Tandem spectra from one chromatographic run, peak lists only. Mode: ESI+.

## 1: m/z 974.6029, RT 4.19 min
<peaks>
974.6019,100
971.5093,8
972.5189,8
734.4514,7
251.1160,6
546.3250,5
86.0483,5
645.3953,5
663.4046,5
463.2861,5
320.1461,4
191.0425,4
211.1171,4
972.4078,4
467.3176,4
861.5096,4
580.3976,3
254.1252,3
</peaks>

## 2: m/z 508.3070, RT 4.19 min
<peaks>
349.2094,100
236.1161,70
195.0586,51
150.0550,47
508.3100,45
178.0552,34
350.2150,23
219.1242,20
86.0483,17
264.1140,16
208.1146,15
237.1167,13
120.0402,12
180.1181,10
395.2182,10
136.0373,8
275.1190,8
505.3069,8
</peaks>

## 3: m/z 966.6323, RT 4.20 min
<peaks>
633.3976,100
722.4489,79
451.2838,78
963.6029,50
393.2390,50
534.3249,49
352.2094,48
581.3671,45
310.1965,45
411.2528,42
964.6049,38
723.4531,33
634.4000,28
239.1139,27
552.3387,20
825.5546,20
651.4088,18
835.5315,18
</peaks>

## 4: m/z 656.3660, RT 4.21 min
<peaks>
229.1301,100
281.1300,48
230.1333,17
70.0126,16
282.1345,9
195.0583,6
653.2935,5
654.3029,5
249.1693,5
183.1189,5
654.3512,4
428.2096,4
653.3451,4
86.0475,4
120.0406,4
253.1305,4
163.0054,3
654.2493,3
</peaks>

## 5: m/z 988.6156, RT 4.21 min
<peaks>
988.6142,100
985.6248,12
986.6276,11
984.6256,7
986.5203,4
678.3477,4
572.3362,4
310.1945,3
229.1305,3
136.0386,2
393.2383,2
875.5269,2
985.4324,2
984.5275,2
671.4203,2
549.3250,2
573.3463,2
723.4509,2
</peaks>

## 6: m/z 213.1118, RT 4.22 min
<peaks>
122.0431,100
213.1128,24
121.0345,16
169.0429,9
123.0461,7
198.0618,5
193.0474,4
170.0511,3
171.0597,3
211.0624,3
159.0575,3
156.0448,3
91.0065,3
128.0214,2
168.0354,2
188.0780,2
135.0525,2
197.0429,2
</peaks>

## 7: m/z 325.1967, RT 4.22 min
<peaks>
138.0900,100
297.1997,44
251.1888,26
298.2025,10
82.0161,9
139.0941,8
96.0343,6
136.0738,6
80.9835,4
295.1881,4
323.1156,3
241.0663,3
325.1988,3
130.0255,3
267.0904,3
166.0903,2
270.1100,2
252.1943,2
</peaks>

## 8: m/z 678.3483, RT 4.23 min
<peaks>
678.3487,100
229.1311,39
565.2574,30
120.0393,12
210.0850,12
195.0593,12
86.0485,11
307.1476,10
676.3475,8
566.2661,8
182.0862,8
676.3150,8
422.2036,7
217.1090,7
495.2448,7
183.1175,7
382.1643,7
228.1465,7
</peaks>

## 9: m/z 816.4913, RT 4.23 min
<peaks>
136.0376,100
502.2530,45
572.3046,39
501.2677,37
573.3015,34
339.1799,32
816.4959,23
338.1915,23
503.2562,21
473.2716,21
814.4737,20
814.4996,20
245.1637,19
86.0480,19
382.2580,17
813.4305,17
137.0427,15
814.4119,14
</peaks>

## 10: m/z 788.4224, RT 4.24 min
<peaks>
788.4229,100
717.3836,10
86.0485,4
718.3838,3
392.2429,3
785.3942,3
786.3749,3
786.4212,2
173.0625,2
505.3367,2
229.1297,2
195.0576,2
183.1181,2
279.1501,2
120.0405,2
786.2941,2
277.1344,2
785.3411,1
</peaks>

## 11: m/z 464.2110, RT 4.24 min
<peaks>
187.0567,100
464.2100,42
221.1027,24
193.1041,19
188.0592,13
255.1272,13
136.0383,10
246.1262,9
462.2491,8
195.0601,8
462.1864,7
165.0207,7
118.0234,6
182.0492,5
351.2140,5
256.1310,5
439.2141,5
462.2907,5
</peaks>

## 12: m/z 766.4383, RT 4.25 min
<peaks>
368.2065,100
86.0482,89
399.2134,57
282.1613,42
512.3035,33
255.1144,32
340.2084,26
229.1294,26
353.2117,26
381.1997,25
763.3625,24
764.3603,22
369.2087,21
763.4144,21
199.1549,20
481.2982,20
227.1515,16
764.4390,15
</peaks>

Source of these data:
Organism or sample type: Paenibacillus peoriae
MS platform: impact HD
Preparation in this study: Extraction with 50% methanol-water; UPLC with Kinetex 1.7 um C18 column (50x2.1 mm); Bruker Maxis Impact Q-TOF, ESI positive mode, MS/MS.
Material: ground coffee culture extract
Time: day 4
Extract: 50% methanol in water
Project: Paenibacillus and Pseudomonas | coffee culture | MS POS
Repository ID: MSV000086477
